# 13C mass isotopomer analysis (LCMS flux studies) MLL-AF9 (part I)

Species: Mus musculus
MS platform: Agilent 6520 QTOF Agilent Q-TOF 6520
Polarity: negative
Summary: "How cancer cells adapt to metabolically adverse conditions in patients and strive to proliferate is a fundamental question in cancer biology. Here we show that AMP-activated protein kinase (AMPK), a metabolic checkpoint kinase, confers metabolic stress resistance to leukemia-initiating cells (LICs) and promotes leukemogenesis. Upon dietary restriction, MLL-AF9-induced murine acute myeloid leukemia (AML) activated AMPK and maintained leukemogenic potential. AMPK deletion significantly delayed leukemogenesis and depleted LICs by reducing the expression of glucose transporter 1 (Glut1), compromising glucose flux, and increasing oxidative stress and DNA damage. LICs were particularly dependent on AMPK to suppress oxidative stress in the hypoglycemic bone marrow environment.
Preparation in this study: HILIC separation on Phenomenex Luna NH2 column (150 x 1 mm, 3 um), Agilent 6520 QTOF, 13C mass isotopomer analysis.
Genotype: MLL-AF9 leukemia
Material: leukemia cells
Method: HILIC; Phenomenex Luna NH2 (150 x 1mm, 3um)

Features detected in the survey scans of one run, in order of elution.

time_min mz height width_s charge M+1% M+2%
7.55 730.468 1.3e3 23 - - -
7.55 132.010 1.3e3 8 - - -
7.56 675.474 2.7e3 39 - - -
7.56 966.590 1.2e3 17 1 58 -
7.58 704.458 1.8e3 33 - - -
7.58 289.059 1.7e3 87 - - -
7.58 250.028 1.3e3 7 - - -
7.61 891.590 2.6e3 27 1 52 28
7.61 869.578 1.9e3 31 - - -
7.61 171.139 1.7e3 9 - - -
7.61 827.604 1.6e3 27 - - -
7.61 868.596 1.4e3 37 - - -
7.63 841.574 5.0e3 27 - - -
7.63 599.499 3.1e3 53 1 44 -
7.63 649.478 1.7e3 9 1 44 -
7.63 721.497 1.2e3 100 - - -
7.65 465.150 2.8e3 17 - - -
7.65 867.590 1.5e3 23 - - -
7.65 832.518 1.5e3 36 - - -
7.65 679.490 1.3e3 21 - - -
7.65 215.031 1.3e3 53 - - -
7.68 183.962 2.5e3 42 - - -
7.68 865.564 1.3e3 17 - - -
7.70 912.569 2.1e3 101 - - -
7.70 443.231 1.7e3 10 - - -
7.71 844.567 2.3e3 28 - - -
7.71 812.529 1.4e3 44 - - -
7.71 261.057 1.4e3 21 - - -
7.73 806.515 4.5e3 35 - - -
7.73 727.525 1.6e3 81 - - -
7.73 679.532 1.3e3 9 - - -
7.75 911.565 3.8e3 103 - - -
7.75 395.271 1.5e3 19 - - -
7.76 852.612 1.2e3 9 - - -
7.78 807.516 2.8e3 44 - - -
7.78 271.099 2.1e3 6 - - -
7.78 329.090 2.0e3 12 - - -
7.78 227.103 1.3e3 31 - - -
7.80 728.538 1.7e3 41 1 44 -
7.80 839.544 1.5e3 76 - - -
7.81 657.561 2.4e3 21 - - -
7.81 826.602 2.1e3 24 - - -
7.81 823.642 2.0e3 34 - - -
7.81 261.054 1.4e3 8 - - -
7.83 726.522 2.9e3 87 - - -
7.85 683.587 2.2e3 81 - - -
7.85 187.107 2.0e3 65 - - -
7.85 832.533 1.7e3 15 - - -
7.88 893.495 1.2e3 41 1 62 -
7.90 217.033 1.6e3 9 - - -
7.90 248.041 1.5e3 17 - - -
7.91 330.918 2.0e3 24 - - -
7.91 227.101 1.6e3 18 - - -
7.91 580.503 1.4e3 60 - - -
7.95 578.497 2.1e3 73 - - -
7.95 873.447 1.5e3 28 1 53 -
7.96 828.572 4.2e3 48 1 56 -
7.96 132.012 2.2e3 29 - - -
7.96 823.631 2.0e3 9 - - -
7.96 423.093 1.3e3 33 - - -
7.98 864.561 4.9e3 65 - - -
7.98 756.508 2.0e3 26 - - -
7.98 443.231 1.9e3 14 - - -
7.98 788.532 1.6e3 62 - - -
8.01 838.543 5.2e3 81 - - -
8.01 286.911 2.1e3 21 - - -
8.01 701.507 1.3e3 44 - - -
8.01 832.519 1.3e3 16 - - -
8.03 675.479 2.9e3 41 - - -
8.03 198.953 2.5e3 32 - - -
8.03 288.910 1.3e3 11 - - -
8.05 889.580 3.4e3 31 - - -
8.05 286.915 2.4e3 12 - - -
8.05 702.541 1.7e3 79 - - -
8.05 227.104 1.2e3 11 - - -
8.06 719.464 2.0e3 38 - - -
8.06 700.501 1.2e3 52 - - -
8.06 851.659 1.2e3 61 - - -
8.08 811.524 3.7e3 75 1 53 -
8.08 767.544 2.1e3 90 - - -
8.11 830.573 2.3e3 53 1 56 -
8.11 674.485 2.3e3 64 - - -
8.11 850.655 2.1e3 67 - - -
8.11 701.502 1.5e3 20 - - -
8.11 423.097 1.4e3 13 - - -
8.13 648.469 3.1e3 64 - - -
8.15 312.907 3.2e3 33 - - -
8.15 718.459 2.5e3 44 - - -
8.15 699.496 2.1e3 63 - - -
8.16 172.957 4.2e3 40 - - -
8.16 210.931 2.1e3 28 - - -
8.16 331.100 1.9e3 45 - - -
8.16 844.567 1.8e3 38 - - -
8.16 696.176 1.4e3 125 - - -
8.18 678.461 2.8e3 11 - - -
8.18 330.082 1.9e3 19 - - -
8.18 336.897 1.8e3 28 - - -
8.20 619.434 5.5e3 65 - - -
8.20 208.934 5.2e3 35 - - -
8.21 502.099 2.2e3 73 - - -
8.21 314.906 1.5e3 35 - - -
8.21 316.062 1.2e3 41 - - -
8.21 703.528 1.2e3 82 - - -
8.23 631.506 5.2e3 48 - - -
8.23 633.495 4.1e3 63 - - -
8.23 261.056 3.1e3 15 - - -
8.23 824.645 2.2e3 82 1 61 -
8.23 796.544 2.1e3 22 - - -
8.23 807.562 2.1e3 103 - - -
8.23 154.946 2.1e3 39 - - -
8.23 670.603 2.0e3 36 1 42 -
8.23 257.923 1.9e3 28 - - -
8.23 649.473 1.9e3 69 1 60 43
8.23 356.102 1.3e3 16 - - -
8.23 831.580 1.3e3 36 - - -
8.25 645.450 4.9e3 61 1 39 -
8.25 889.590 3.4e3 22 - - -
8.25 823.612 2.8e3 9 - - -
8.25 657.554 2.3e3 20 - - -
8.25 772.532 1.6e3 20 - - -
8.25 834.534 1.5e3 26 - - -
8.25 388.131 1.5e3 48 - - -
8.25 697.173 1.4e3 211 1 59 -
8.26 673.481 4.6e3 66 - - -
8.26 849.633 3.7e3 11 1 58 -
8.26 503.096 3.3e3 44 - - -
8.26 329.092 2.3e3 30 - - -
8.26 581.073 1.8e3 98 1 58 -
8.26 642.591 1.8e3 54 - - -
8.26 263.051 1.6e3 18 - - -
8.26 332.916 1.3e3 20 - - -
8.26 681.530 1.3e3 10 - - -
8.28 501.098 5.7e3 66 - - -
8.28 395.274 2.5e3 34 - - -
8.28 119.045 2.4e3 8 - - -
8.28 632.509 2.4e3 46 - - -
8.28 620.440 2.2e3 58 - - -
8.28 671.465 1.3e3 47 - - -
8.30 848.651 5.2e3 205 - - -
8.30 822.605 4.6e3 38 - - -
8.30 515.155 4.3e3 36 1 37 -
8.30 820.618 4.0e3 46 - - -
8.30 871.570 3.9e3 49 - - -
8.30 749.532 3.5e3 32 - - -
8.30 330.920 2.5e3 22 - - -
8.30 248.043 2.1e3 21 - - -
8.30 850.657 1.9e3 7 - - -
8.30 235.040 1.7e3 9 - - -
8.30 259.920 1.6e3 23 - - -
8.30 347.089 1.6e3 33 - - -
8.30 850.550 1.4e3 7 - - -
8.31 781.548 4.0e3 118 - - -
8.31 271.980 2.1e3 29 - - -
8.31 762.553 2.1e3 10 - - -
8.31 173.094 2.0e3 16 - - -
8.31 801.564 1.8e3 35 - - -
8.31 136.935 1.5e3 26 - - -
8.31 226.968 1.4e3 13 - - -
8.31 392.959 1.2e3 11 - - -
8.33 272.980 4.6e3 29 1 13 -
8.33 74.025 4.4e3 26 - - -
8.33 269.979 1.9e3 13 - - -
8.33 932.559 1.5e3 16 - - -
8.33 271.154 1.4e3 37 - - -
8.33 317.095 1.3e3 31 - - -
8.33 251.030 1.2e3 30 - - -
8.33 504.097 1.2e3 76 - - -
8.35 198.990 5.3e3 9 - - -
8.35 311.087 3.2e3 21 - - -
8.35 634.515 3.2e3 18 1 57 -
8.35 217.114 3.2e3 13 - - -
8.35 872.575 2.8e3 32 - - -
8.35 443.233 2.7e3 18 - - -
8.35 392.117 2.2e3 13 - - -
8.35 138.969 2.0e3 10 - - -
8.35 455.316 1.6e3 16 - - -
8.35 826.628 1.5e3 14 - - -
8.35 445.226 1.3e3 33 - - -
8.35 505.180 1.2e3 10 - - -
8.36 985.578 5.1e3 15 1 50 47
8.36 983.568 4.0e3 17 1 79 -
8.36 297.042 2.5e3 12 - - -
8.36 295.041 2.1e3 16 - - -
8.36 636.527 1.9e3 20 1 57 -
8.36 293.032 1.8e3 10 - - -
8.36 310.087 1.4e3 22 - - -
8.36 921.566 1.3e3 14 - - -
8.36 908.544 1.3e3 11 1 81 -
8.36 907.538 1.3e3 23 - - -
8.38 873.570 5.4e3 19 1 66 79
8.38 148.990 5.0e3 19 1 16 -
8.38 309.081 3.5e3 26 - - -
8.38 295.038 3.2e3 8 - - -
8.38 150.996 3.0e3 20 - - -
8.38 581.146 2.4e3 18 - - -
8.38 958.570 1.6e3 15 - - -
8.38 503.170 1.6e3 22 - - -
8.38 310.085 1.5e3 8 - - -
8.38 826.606 1.4e3 17 - - -
8.40 303.007 3.7e3 9 - - -
8.40 442.221 2.3e3 9 - - -
8.40 599.233 1.4e3 9 1 61 -
8.40 226.024 1.3e3 16 - - -
8.41 583.155 1.9e3 20 - - -
8.43 628.542 2.0e3 23 - - -
8.43 582.152 1.6e3 15 - - -
8.46 114.023 1.9e3 18 - - -
8.46 823.599 1.6e3 6 - - -
8.46 626.534 1.3e3 14 - - -
8.48 222.014 4.1e3 18 - - -
8.48 465.148 2.7e3 49 - - -
8.50 224.020 4.1e3 18 - - -
8.50 215.074 4.0e3 6 - - -
8.50 582.159 1.7e3 5 - - -
8.50 580.078 1.3e3 95 - - -
8.50 388.129 1.3e3 11 - - -
8.51 495.187 2.1e3 15 - - -
8.51 192.999 1.6e3 18 - - -
8.51 89.024 1.5e3 19 - - -
8.51 387.069 1.4e3 8 - - -
8.51 497.193 1.2e3 16 - - -
8.53 117.027 5.5e3 17 - - -
8.53 116.029 1.9e3 15 - - -
8.53 838.518 1.8e3 9 - - -
8.55 889.593 2.4e3 36 - - -
8.55 405.069 1.6e3 20 - - -
8.55 599.505 1.2e3 12 - - -
8.56 290.991 1.5e3 17 - - -
8.56 195.008 1.2e3 10 - - -
8.58 734.494 3.2e3 34 - - -
8.58 828.590 3.0e3 41 - - -
8.58 225.081 2.8e3 11 - - -
8.58 193.052 1.4e3 27 - - -
8.58 387.064 1.3e3 8 - - -
8.60 581.136 2.4e3 6 - - -
8.60 288.984 2.0e3 18 - - -
8.61 201.086 1.9e3 16 - - -
8.61 823.593 1.6e3 8 - - -
8.61 864.569 1.5e3 30 - - -
8.61 401.055 1.4e3 6 - - -
8.63 465.140 2.9e3 10 - - -
8.63 225.085 2.5e3 16 - - -
8.63 326.034 1.9e3 131 - - -
8.63 599.239 1.9e3 7 - - -
8.63 650.461 1.4e3 25 - - -
8.63 445.225 1.4e3 23 - - -
8.65 311.083 1.6e3 4 - - -
8.65 599.500 1.2e3 30 - - -
8.66 657.571 1.9e3 46 - - -
8.66 523.111 1.3e3 15 - - -
8.68 181.046 5.2e3 9 - - -
8.70 130.049 1.5e3 28 - - -
8.71 272.126 1.7e3 6 - - -
8.71 790.551 1.6e3 38 - - -
8.75 171.040 3.5e3 21 - - -
8.75 782.533 2.2e3 10 - - -
8.75 728.554 2.0e3 111 1 42 -
8.75 829.286 1.6e3 133 - - -
8.75 220.991 1.2e3 16 - - -
8.76 272.120 1.5e3 7 - - -
8.78 849.623 3.5e3 21 - - -
8.78 829.601 1.8e3 59 - - -
8.78 371.073 1.6e3 24 - - -
8.78 790.563 1.3e3 12 - - -
8.78 826.608 1.3e3 20 - - -
8.78 271.154 1.2e3 30 - - -
8.81 765.541 5.2e3 139 - - -
8.81 629.276 1.5e3 33 - - -
8.83 181.035 1.6e3 8 - - -
8.83 260.978 1.4e3 24 - - -
8.83 190.068 1.4e3 24 - - -
8.83 248.041 1.2e3 7 - - -
8.85 329.090 2.2e3 82 - - -
8.85 850.639 1.9e3 79 - - -
8.86 218.993 2.7e3 31 - - -
8.86 227.063 1.9e3 9 - - -
8.88 313.111 4.1e3 24 - - -
8.88 258.922 1.9e3 8 - - -
8.88 582.253 1.3e3 14 - - -
8.91 302.053 4.4e3 16 - - -
8.91 599.240 1.7e3 16 - - -
8.91 582.260 1.4e3 14 1 43 48
8.91 510.314 1.3e3 12 - - -
8.91 227.066 1.3e3 21 - - -
8.93 437.266 3.2e3 14 1 26 -
8.93 189.041 2.1e3 9 - - -
8.93 773.532 1.5e3 67 - - -
9.00 160.060 4.7e3 23 - - -
9.00 126.019 3.6e3 27 - - -
9.00 189.037 2.1e3 7 - - -
9.00 517.148 1.5e3 19 - - -
9.01 365.134 4.1e3 26 1 16 -
9.01 803.590 3.5e3 87 - - -
9.01 261.055 2.3e3 53 - - -
9.01 401.049 1.6e3 113 - - -
9.03 522.281 2.3e3 16 1 32 -
9.03 214.029 1.9e3 23 - - -
9.03 599.231 1.6e3 62 - - -
9.03 401.108 1.5e3 13 - - -
9.05 806.561 4.2e3 112 - - -
9.05 144.029 2.8e3 27 - - -
9.05 443.237 1.9e3 10 - - -
9.06 199.071 2.2e3 23 - - -
9.06 654.559 1.6e3 133 - - -
9.06 808.558 1.6e3 48 - - -
9.06 339.033 1.5e3 29 - - -
9.06 364.149 1.5e3 21 - - -
9.08 821.557 3.6e3 18 - - -
9.08 399.051 3.4e3 162 - - -
9.08 465.149 2.9e3 23 - - -
9.08 821.631 2.8e3 19 - - -
9.08 824.639 2.0e3 84 - - -
9.08 677.546 1.3e3 15 - - -
9.10 327.031 4.0e3 128 1 24 -
9.10 711.320 3.6e3 31 - - -
9.10 571.495 2.0e3 83 - - -
9.10 157.024 1.6e3 23 - - -
9.11 849.627 3.5e3 17 - - -
9.11 828.609 2.8e3 57 - - -
9.11 171.137 2.1e3 130 - - -
9.11 347.089 1.5e3 46 - - -
9.11 445.221 1.5e3 44 1 45 -
9.11 288.070 1.4e3 7 - - -
9.11 520.269 1.4e3 6 - - -
9.11 677.531 1.3e3 12 - - -
9.13 406.156 1.7e3 54 - - -
9.13 323.077 1.3e3 28 - - -
9.15 206.048 1.3e3 48 - - -
9.15 677.521 1.3e3 10 - - -
9.16 254.078 2.4e3 26 - - -
9.16 203.101 2.4e3 31 - - -
9.16 331.099 1.5e3 17 - - -
9.16 438.161 1.4e3 21 - - -
9.16 248.041 1.4e3 16 - - -
9.18 321.077 2.3e3 17 - - -
9.18 520.264 1.5e3 15 - - -
9.18 680.568 1.4e3 159 - - -
9.18 388.131 1.4e3 25 - - -
9.18 523.109 1.3e3 54 - - -
9.20 822.617 3.5e3 39 - - -
9.20 820.630 3.3e3 93 - - -
9.20 579.076 3.1e3 112 - - -
9.20 790.556 1.4e3 87 1 66 -
9.21 762.563 4.5e3 103 1 53 -
9.21 697.173 1.5e3 88 - - -
9.21 289.063 1.4e3 12 - - -
9.21 872.683 1.4e3 21 - - -
9.23 659.543 5.1e3 35 - - -
9.23 661.536 2.1e3 81 1 51 -
9.23 331.104 1.9e3 21 - - -
9.23 417.320 1.5e3 106 - - -
9.23 248.045 1.4e3 10 - - -
9.25 849.641 3.4e3 7 - - -
9.25 631.507 2.0e3 34 1 45 -
9.25 712.322 1.6e3 38 - - -
9.25 225.087 1.5e3 23 - - -
9.25 657.559 1.4e3 16 - - -
9.25 414.196 1.4e3 32 - - -
9.25 515.277 1.3e3 26 - - -
9.26 347.092 1.7e3 14 - - -
9.26 713.186 1.6e3 313 - - -
9.28 321.082 2.3e3 21 - - -
9.28 581.074 1.8e3 108 1 47 -
9.28 674.485 1.7e3 26 - - -
9.30 846.656 3.6e3 85 - - -
9.30 465.144 3.5e3 20 - - -
9.30 805.568 3.5e3 163 - - -
9.30 503.096 2.7e3 106 - - -
9.30 633.493 2.3e3 25 - - -
9.30 871.685 2.1e3 116 - - -
9.30 400.054 1.8e3 24 - - -
9.30 580.080 1.6e3 97 - - -
9.31 217.029 1.7e3 17 - - -
9.31 874.373 1.4e3 38 - - -
9.33 130.043 4.1e3 36 - - -
9.33 271.098 2.0e3 92 - - -
9.33 699.496 1.4e3 24 - - -
9.33 152.995 1.4e3 22 - - -
9.33 180.054 1.3e3 15 - - -
9.35 840.406 1.9e3 39 1 27 -
9.36 670.603 1.5e3 54 - - -
9.36 829.615 1.3e3 20 - - -
9.38 849.637 3.1e3 28 - - -
9.38 300.039 1.3e3 24 - - -
9.40 327.032 4.3e3 97 - - -
9.40 502.101 2.4e3 102 - - -
9.40 230.113 1.6e3 19 - - -
9.40 314.132 1.6e3 9 - - -
9.40 401.050 1.4e3 33 - - -
9.41 304.064 1.8e3 43 - - -
9.41 742.529 1.5e3 74 1 30 -
9.41 657.564 1.4e3 23 - - -
9.43 289.060 1.8e3 58 - - -
9.43 823.615 1.7e3 14 - - -
9.43 773.524 1.7e3 77 1 45 -
9.43 406.154 1.4e3 7 - - -
9.45 445.130 2.4e3 308 - - -
9.45 443.231 2.3e3 25 - - -
9.45 716.515 2.0e3 128 - - -
9.45 391.287 1.9e3 77 - - -
